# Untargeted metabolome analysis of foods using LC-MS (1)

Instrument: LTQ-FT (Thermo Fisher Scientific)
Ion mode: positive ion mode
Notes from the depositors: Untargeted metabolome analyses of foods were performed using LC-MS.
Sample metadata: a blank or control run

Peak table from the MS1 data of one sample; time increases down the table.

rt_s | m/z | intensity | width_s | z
5241 | 376.288 | 5.5e3 | 88 | -
5241 | 413.233 | 2.7e3 | 157 | -
5241 | 298.245 | 2.5e3 | 21 | -
5245 | 552.413 | 4.1e3 | 20 | -
5247 | 690.470 | 5.2e3 | 14 | -
5247 | 311.221 | 3.3e3 | 22 | -
5247 | 552.381 | 3.0e3 | 8 | -
5247 | 253.086 | 2.6e3 | 23 | -
5249 | 613.771 | 6.2e3 | 8 | -
5249 | 394.572 | 3.4e3 | 20 | -
5249 | 342.254 | 3.1e3 | 14 | -
5249 | 281.247 | 3.1e3 | 20 | -
5251 | 343.266 | 5.3e3 | 83 | 1
5251 | 789.133 | 4.1e3 | 37 | -
5251 | 552.406 | 3.6e3 | 23 | -
5253 | 364.269 | 3.4e3 | 31 | -
5253 | 445.223 | 2.8e3 | 56 | -
5255 | 613.794 | 6.0e3 | 10 | -
5255 | 690.517 | 5.8e3 | 18 | -
5255 | 552.416 | 4.1e3 | 50 | -
5255 | 381.243 | 3.0e3 | 27 | -
5257 | 789.164 | 4.6e3 | 73 | -
5259 | 283.263 | 3.5e3 | 31 | 1
5259 | 281.247 | 2.7e3 | 8 | -
5262 | 314.269 | 3.1e3 | 13 | -
5266 | 253.086 | 2.5e3 | 17 | -
5268 | 427.291 | 2.6e3 | 153 | -
5270 | 552.399 | 3.6e3 | 19 | -
5270 | 314.269 | 3.1e3 | 15 | -
5270 | 454.283 | 2.8e3 | 19 | -
5272 | 613.774 | 6.1e3 | 27 | -
5272 | 311.221 | 2.6e3 | 11 | -
5274 | 690.478 | 4.7e3 | 19 | -
5274 | 613.759 | 4.5e3 | 21 | -
5274 | 343.266 | 4.5e3 | 8 | -
5274 | 373.240 | 4.2e3 | 23 | -
5274 | 345.282 | 3.5e3 | 84 | -
5274 | 552.386 | 3.0e3 | 10 | -
5276 | 346.259 | 4.7e3 | 139 | -
5276 | 364.269 | 3.6e3 | 36 | -
5276 | 454.246 | 2.7e3 | 52 | -
5278 | 394.574 | 2.9e3 | 19 | -
5278 | 392.287 | 2.5e3 | 55 | -
5280 | 613.767 | 2.8e3 | 17 | -
5282 | 343.266 | 5.6e3 | 27 | 1
5282 | 422.256 | 3.4e3 | 34 | -
5289 | 613.791 | 5.2e3 | 29 | -
5289 | 690.530 | 4.4e3 | 13 | -
5289 | 613.810 | 4.4e3 | 15 | -
5289 | 311.221 | 3.5e3 | 23 | -
5289 | 789.174 | 3.0e3 | 17 | -
5289 | 342.254 | 2.9e3 | 23 | -
5291 | 249.206 | 3.0e3 | 106 | -
5291 | 378.248 | 3.0e3 | 8 | -
5293 | 314.269 | 3.2e3 | 19 | 1
5293 | 253.086 | 2.9e3 | 21 | -
5293 | 424.937 | 2.8e3 | 17 | -
5293 | 445.223 | 2.6e3 | 15 | -
5295 | 613.779 | 6.1e3 | 25 | -
5295 | 424.925 | 3.4e3 | 46 | -
5295 | 1380.944 | 2.9e3 | 19 | -
5295 | 422.257 | 2.7e3 | 57 | -
5295 | 460.338 | 2.6e3 | 23 | -
5297 | 690.512 | 5.7e3 | 23 | -
5297 | 789.146 | 4.0e3 | 36 | -
5297 | 394.577 | 3.4e3 | 46 | -
5297 | 267.172 | 3.4e3 | 13 | -
5302 | 283.263 | 4.2e3 | 38 | 1
5302 | 328.275 | 3.1e3 | 233 | -
5304 | 267.172 | 3.4e3 | 14 | -
5304 | 298.246 | 3.0e3 | 40 | -
5306 | 552.403 | 4.0e3 | 31 | -
5306 | 314.269 | 3.0e3 | 14 | -
5308 | 980.595 | 4.9e3 | 38 | 1
5308 | 253.086 | 2.6e3 | 14 | -
5308 | 920.645 | 2.5e3 | 17 | -
5310 | 690.471 | 5.6e3 | 19 | -
5310 | 613.756 | 5.2e3 | 12 | -
5310 | 552.380 | 4.0e3 | 23 | -
5310 | 394.561 | 3.0e3 | 17 | -
5312 | 343.266 | 5.9e3 | 17 | -
5312 | 373.240 | 4.6e3 | 46 | -
5312 | 424.919 | 3.0e3 | 19 | -
5312 | 394.570 | 3.0e3 | 16 | -
5314 | 283.263 | 4.1e3 | 23 | -
5314 | 281.247 | 2.6e3 | 38 | -
5314 | 342.254 | 2.6e3 | 38 | -
5316 | 311.221 | 3.5e3 | 23 | -
5318 | 613.793 | 5.3e3 | 13 | -
5318 | 299.240 | 2.8e3 | 11 | -
5320 | 360.274 | 2.6e3 | 19 | -
5320 | 454.247 | 2.6e3 | 61 | -
5320 | 357.245 | 2.5e3 | 128 | -
5323 | 472.257 | 3.1e3 | 76 | -
5327 | 314.269 | 2.5e3 | 34 | -
5331 | 373.240 | 4.5e3 | 42 | -
5331 | 311.221 | 3.1e3 | 10 | -
5331 | 424.929 | 2.9e3 | 47 | -
5333 | 552.396 | 3.6e3 | 30 | -
5333 | 787.462 | 3.4e3 | 12 | 1
5333 | 281.247 | 3.1e3 | 21 | -
5333 | 346.295 | 2.7e3 | 47 | -
5335 | 458.278 | 5.8e3 | 117 | -
5335 | 283.263 | 3.9e3 | 11 | 1
5335 | 454.283 | 3.0e3 | 68 | -
5337 | 789.108 | 4.7e3 | 13 | -
5337 | 394.562 | 3.6e3 | 19 | -
5337 | 424.910 | 3.1e3 | 11 | -
5337 | 806.495 | 2.8e3 | 30 | -
5340 | 613.758 | 4.6e3 | 13 | -
5340 | 894.549 | 2.8e3 | 40 | 1
5340 | 552.385 | 2.6e3 | 23 | -
5340 | 424.915 | 2.5e3 | 19 | -
5342 | 460.328 | 2.6e3 | 28 | -
5344 | 690.501 | 6.1e3 | 40 | -
5344 | 789.141 | 4.5e3 | 17 | -
5344 | 394.582 | 3.6e3 | 65 | -
5344 | 364.269 | 3.4e3 | 97 | -
5346 | 394.298 | 4.5e3 | 53 | -
5346 | 299.240 | 3.5e3 | 28 | -
5346 | 552.402 | 3.0e3 | 15 | -
5346 | 875.515 | 3.0e3 | 42 | 1
5346 | 249.206 | 2.9e3 | 101 | -
5348 | 613.792 | 4.9e3 | 17 | -
5350 | 253.086 | 2.5e3 | 47 | -
5352 | 311.222 | 3.4e3 | 47 | 1
5352 | 789.189 | 3.2e3 | 10 | -
5352 | 422.295 | 3.2e3 | 13 | -
5354 | 431.243 | 3.3e3 | 149 | -
5354 | 328.274 | 2.7e3 | 19 | -
5356 | 472.257 | 3.3e3 | 65 | -
5358 | 613.814 | 4.6e3 | 17 | -
5358 | 552.435 | 3.0e3 | 15 | -
5358 | 424.953 | 2.5e3 | 19 | -
5361 | 690.539 | 4.8e3 | 21 | -
5361 | 422.257 | 2.5e3 | 32 | -
5363 | 831.490 | 5.2e3 | 41 | 1
5363 | 283.263 | 4.4e3 | 27 | -
5363 | 342.254 | 3.6e3 | 17 | -
5363 | 298.246 | 3.3e3 | 40 | -
5363 | 281.247 | 3.1e3 | 17 | -
5365 | 328.275 | 3.1e3 | 17 | -
5367 | 313.237 | 2.5e3 | 50 | -
5369 | 454.283 | 2.9e3 | 28 | -
5369 | 314.269 | 2.6e3 | 21 | -
5371 | 613.799 | 5.0e3 | 11 | -
5371 | 283.263 | 4.6e3 | 35 | 1
5371 | 552.424 | 3.7e3 | 15 | -
5371 | 427.291 | 3.0e3 | 60 | -
5371 | 424.941 | 3.0e3 | 26 | -
5371 | 394.589 | 2.6e3 | 15 | -
5371 | 394.594 | 2.5e3 | 26 | -
5373 | 690.523 | 5.8e3 | 29 | -
5373 | 373.240 | 4.7e3 | 50 | 1
5373 | 789.165 | 4.4e3 | 25 | -
5376 | 424.947 | 2.7e3 | 24 | -
5378 | 613.817 | 5.8e3 | 12 | -
5378 | 445.223 | 3.3e3 | 76 | -
5380 | 787.463 | 5.9e3 | 40 | 1
5380 | 328.275 | 3.7e3 | 76 | -
5380 | 279.232 | 2.7e3 | 19 | -
5380 | 253.086 | 2.5e3 | 48 | -
5382 | 342.254 | 2.5e3 | 22 | -
5384 | 690.486 | 6.0e3 | 10 | -
5384 | 613.768 | 5.7e3 | 12 | -
5384 | 552.394 | 4.3e3 | 8 | -
5384 | 535.838 | 3.5e3 | 12 | -
5384 | 314.269 | 2.7e3 | 22 | -
5386 | 394.587 | 3.0e3 | 14 | -
5388 | 345.282 | 3.3e3 | 75 | -
5390 | 1380.942 | 3.0e3 | 12 | -
5392 | 346.295 | 3.0e3 | 111 | -
5394 | 613.781 | 5.7e3 | 23 | -
5394 | 281.247 | 3.0e3 | 35 | -
5394 | 454.246 | 2.9e3 | 52 | 1
5394 | 333.263 | 2.8e3 | 14 | -
5396 | 743.437 | 5.5e3 | 41 | -
5396 | 789.112 | 4.3e3 | 17 | -
5396 | 422.257 | 2.7e3 | 35 | -
5396 | 378.248 | 2.5e3 | 65 | -
5398 | 422.293 | 3.7e3 | 270 | -
5400 | 690.508 | 5.6e3 | 21 | -
5400 | 789.151 | 4.5e3 | 17 | -
5400 | 552.413 | 4.0e3 | 15 | -
5400 | 424.933 | 3.0e3 | 33 | -
5400 | 394.581 | 3.0e3 | 21 | -
5400 | 311.221 | 3.0e3 | 20 | -
5402 | 744.439 | 3.0e3 | 29 | 1
5404 | 283.263 | 4.3e3 | 17 | -
5406 | 394.564 | 2.5e3 | 11 | -
5409 | 690.518 | 4.7e3 | 15 | -
5409 | 522.249 | 3.5e3 | 17 | 1
5409 | 394.589 | 3.0e3 | 7 | -
5409 | 536.264 | 3.0e3 | 15 | -
5411 | 472.257 | 3.4e3 | 21 | -
5411 | 333.263 | 3.2e3 | 17 | -
5413 | 690.496 | 6.1e3 | 19 | -
5413 | 789.136 | 4.1e3 | 50 | -
5413 | 424.926 | 3.4e3 | 25 | -
5413 | 394.574 | 3.3e3 | 27 | -
5413 | 1380.943 | 3.0e3 | 23 | -
5417 | 699.410 | 5.7e3 | 43 | 1
5417 | 394.298 | 4.7e3 | 83 | -
5417 | 445.223 | 3.0e3 | 41 | -
5417 | 333.264 | 2.7e3 | 14 | -
5419 | 613.777 | 6.2e3 | 19 | -
5419 | 279.232 | 3.1e3 | 39 | -
5419 | 298.246 | 3.1e3 | 8 | -
5419 | 730.452 | 2.5e3 | 31 | 1
5421 | 552.401 | 4.2e3 | 31 | -
5421 | 454.283 | 3.3e3 | 54 | -
5425 | 440.304 | 2.6e3 | 79 | -
5427 | 283.263 | 4.3e3 | 20 | 1
5427 | 552.393 | 3.7e3 | 29 | -
5427 | 253.086 | 2.7e3 | 16 | -
5429 | 789.121 | 4.6e3 | 20 | -
5431 | 613.760 | 6.1e3 | 25 | -
5431 | 277.180 | 4.4e3 | 14 | -
5431 | 552.387 | 4.2e3 | 20 | -
5431 | 589.465 | 3.8e3 | 23 | 1
5431 | 394.568 | 3.6e3 | 25 | -
5431 | 502.171 | 2.6e3 | 20 | -
5433 | 346.259 | 3.8e3 | 118 | -
5433 | 298.246 | 2.8e3 | 18 | -
5435 | 279.232 | 2.6e3 | 10 | -
5437 | 311.221 | 3.0e3 | 44 | -
5439 | 690.475 | 4.5e3 | 25 | -
5439 | 789.112 | 3.5e3 | 10 | -
5439 | 454.283 | 3.3e3 | 21 | -
5439 | 535.838 | 3.1e3 | 20 | -
5439 | 424.920 | 2.7e3 | 37 | -
5441 | 655.384 | 4.2e3 | 39 | -
5443 | 613.778 | 4.4e3 | 17 | -
5448 | 424.938 | 2.9e3 | 19 | -
5450 | 345.282 | 3.8e3 | 117 | -
5450 | 552.423 | 3.8e3 | 15 | -
5450 | 298.246 | 3.0e3 | 17 | -
5450 | 314.269 | 2.5e3 | 54 | -
5452 | 613.802 | 5.6e3 | 15 | -
5452 | 789.168 | 3.9e3 | 16 | -
5454 | 373.240 | 5.0e3 | 81 | -
5454 | 472.257 | 3.9e3 | 43 | -
5454 | 611.358 | 3.4e3 | 43 | 1
5456 | 454.283 | 2.8e3 | 16 | -
5458 | 281.247 | 3.5e3 | 33 | -
5460 | 394.576 | 3.4e3 | 8 | -
5460 | 460.336 | 2.7e3 | 14 | -
5462 | 789.134 | 4.6e3 | 6 | -
5462 | 552.402 | 4.4e3 | 10 | -
5462 | 283.263 | 4.3e3 | 29 | -
5462 | 424.927 | 3.6e3 | 8 | -
5462 | 920.658 | 2.7e3 | 86 | -
5462 | 502.185 | 2.6e3 | 18 | -
5466 | 394.298 | 3.9e3 | 197 | -
5468 | 613.807 | 4.1e3 | 12 | -
5468 | 364.269 | 3.5e3 | 125 | -
5468 | 552.429 | 2.5e3 | 27 | -
5471 | 472.257 | 3.5e3 | 19 | -
5471 | 422.257 | 3.0e3 | 95 | -
5473 | 431.243 | 2.9e3 | 78 | -
5475 | 690.509 | 5.4e3 | 13 | -
5475 | 613.789 | 5.1e3 | 19 | -
5475 | 789.148 | 4.2e3 | 10 | -
5475 | 283.263 | 4.0e3 | 12 | -
5475 | 1380.963 | 3.3e3 | 13 | -
5475 | 298.246 | 2.8e3 | 12 | -
5475 | 311.222 | 2.7e3 | 29 | -
5477 | 389.112 | 3.7e3 | 19 | -
5477 | 424.935 | 2.6e3 | 40 | -
5479 | 376.288 | 3.4e3 | 83 | -
5479 | 454.283 | 3.1e3 | 21 | -
5481 | 789.171 | 3.7e3 | 6 | -
5481 | 357.245 | 2.6e3 | 69 | -
5483 | 690.523 | 5.3e3 | 33 | -
5483 | 613.803 | 4.8e3 | 12 | -
5483 | 613.796 | 4.2e3 | 10 | -
5483 | 552.421 | 3.1e3 | 17 | -
5483 | 690.536 | 2.7e3 | 8 | -
5483 | 424.945 | 2.6e3 | 23 | -
5483 | 394.592 | 2.6e3 | 8 | -
5485 | 249.206 | 3.0e3 | 55 | -
5489 | 332.279 | 5.8e3 | 12 | 1
5489 | 394.575 | 2.7e3 | 8 | -
5489 | 298.246 | 2.7e3 | 15 | -
5489 | 279.232 | 2.6e3 | 19 | -
5489 | 342.254 | 2.6e3 | 29 | -
5491 | 540.332 | 3.9e3 | 46 | 1
5493 | 613.781 | 5.8e3 | 46 | -
5495 | 283.263 | 4.4e3 | 19 | -
5498 | 281.247 | 3.2e3 | 17 | -
5500 | 444.299 | 2.8e3 | 71 | -
5502 | 332.279 | 5.5e3 | 67 | -
5504 | 472.257 | 3.8e3 | 36 | -
5504 | 613.753 | 3.5e3 | 13 | -
5504 | 690.467 | 3.0e3 | 17 | -
5504 | 505.222 | 2.8e3 | 19 | -
5504 | 789.108 | 2.7e3 | 6 | -
5508 | 552.411 | 3.8e3 | 73 | -
5508 | 1380.952 | 2.9e3 | 38 | -
5510 | 424.930 | 3.1e3 | 40 | -
5510 | 394.583 | 2.9e3 | 46 | -
5512 | 373.240 | 4.0e3 | 87 | -
5512 | 281.247 | 3.4e3 | 13 | -
5512 | 422.257 | 2.8e3 | 34 | -
5515 | 324.207 | 6.0e3 | 15 | -
5515 | 552.402 | 3.0e3 | 23 | -
5517 | 440.304 | 2.7e3 | 100 | -
5521 | 472.257 | 3.9e3 | 27 | -
5521 | 632.153 | 3.1e3 | 23 | 1
5523 | 298.246 | 3.0e3 | 32 | -
5527 | 431.243 | 2.9e3 | 77 | -
5529 | 613.771 | 5.1e3 | 40 | -
5531 | 298.246 | 3.2e3 | 17 | -
5533 | 690.461 | 3.3e3 | 10 | -
5533 | 279.232 | 2.7e3 | 17 | -
5537 | 613.793 | 4.2e3 | 25 | -
5540 | 346.259 | 3.6e3 | 60 | -
5542 | 345.282 | 4.1e3 | 37 | -
5542 | 535.839 | 4.0e3 | 8 | -
5542 | 552.389 | 3.1e3 | 21 | -
5542 | 422.295 | 2.7e3 | 8 | -
5542 | 424.919 | 2.7e3 | 35 | -
5542 | 394.568 | 2.7e3 | 19 | -
5544 | 454.283 | 3.7e3 | 71 | -
5544 | 1380.954 | 2.8e3 | 13 | -
5546 | 613.781 | 5.4e3 | 23 | -
5546 | 472.257 | 3.3e3 | 11 | 1
5546 | 424.929 | 2.8e3 | 29 | -
5546 | 279.232 | 2.7e3 | 20 | -
5546 | 422.257 | 2.6e3 | 19 | -
5548 | 328.275 | 4.7e3 | 141 | -
5548 | 298.246 | 3.0e3 | 13 | -
5550 | 281.247 | 3.3e3 | 15 | -
5552 | 283.263 | 4.9e3 | 43 | -
5554 | 613.769 | 5.3e3 | 12 | -
5554 | 424.923 | 2.8e3 | 64 | -
5558 | 613.762 | 5.5e3 | 27 | -
5558 | 394.561 | 3.0e3 | 37 | -
5558 | 378.248 | 2.8e3 | 226 | 1
5558 | 314.269 | 2.6e3 | 12 | -
5560 | 454.247 | 3.5e3 | 176 | -
5560 | 427.291 | 3.0e3 | 168 | -
5562 | 324.207 | 5.4e3 | 30 | -
5562 | 364.269 | 3.7e3 | 321 | 1
5564 | 298.246 | 3.6e3 | 14 | -
5566 | 552.376 | 3.4e3 | 10 | -
5566 | 394.557 | 2.8e3 | 10 | -
5568 | 613.750 | 5.0e3 | 8 | -
5568 | 332.279 | 4.1e3 | 14 | -
5568 | 789.102 | 4.0e3 | 14 | -
5568 | 424.909 | 3.1e3 | 20 | -
5570 | 717.440 | 3.1e3 | 41 | -
5572 | 346.259 | 3.7e3 | 140 | -
5576 | 613.780 | 5.2e3 | 14 | -
5576 | 444.299 | 2.7e3 | 23 | -
5576 | 422.257 | 2.7e3 | 35 | -
5578 | 454.246 | 2.7e3 | 12 | -
5583 | 613.760 | 5.6e3 | 43 | -
5583 | 345.282 | 4.6e3 | 33 | -
5583 | 552.387 | 4.0e3 | 39 | -
5583 | 1380.911 | 2.8e3 | 8 | -
5585 | 671.546 | 2.5e3 | 74 | -
5587 | 324.207 | 5.8e3 | 43 | -
5587 | 613.790 | 4.7e3 | 17 | -
5587 | 283.263 | 4.3e3 | 8 | -
5587 | 444.299 | 2.8e3 | 35 | -
5587 | 445.223 | 2.7e3 | 19 | -
5589 | 332.279 | 4.4e3 | 27 | -
5589 | 440.304 | 3.3e3 | 15 | -
5589 | 279.232 | 2.9e3 | 39 | -
5591 | 281.247 | 2.7e3 | 15 | -
5593 | 613.771 | 5.5e3 | 64 | -
5593 | 789.125 | 3.8e3 | 25 | -
5593 | 552.395 | 3.3e3 | 27 | -
5595 | 394.568 | 3.2e3 | 23 | -
5597 | 690.464 | 5.1e3 | 15 | -
5597 | 613.748 | 4.5e3 | 12 | -
5597 | 789.097 | 3.4e3 | 15 | -
5597 | 552.373 | 3.3e3 | 8 | -
5597 | 424.905 | 2.7e3 | 16 | -
5599 | 283.263 | 4.4e3 | 12 | -
5599 | 281.247 | 2.6e3 | 16 | -
5599 | 269.247 | 2.5e3 | 31 | -
5603 | 279.232 | 2.5e3 | 16 | -
5605 | 690.494 | 5.9e3 | 20 | -
5605 | 1380.925 | 2.9e3 | 16 | -
5605 | 394.574 | 2.7e3 | 8 | -
5607 | 766.530 | 2.8e3 | 14 | -
5609 | 332.279 | 3.7e3 | 14 | -
5609 | 279.159 | 3.3e3 | 14 | -
5611 | 690.466 | 4.9e3 | 10 | -
5611 | 613.750 | 4.3e3 | 13 | -
5611 | 789.098 | 3.7e3 | 12 | -
5613 | 597.116 | 3.4e3 | 15 | 1
5613 | 646.169 | 3.1e3 | 19 | 1
5616 | 766.532 | 3.3e3 | 29 | 1
5618 | 789.139 | 4.0e3 | 24 | -
5618 | 249.206 | 2.9e3 | 76 | -
5618 | 298.246 | 2.5e3 | 10 | -
5620 | 373.240 | 3.8e3 | 138 | 1
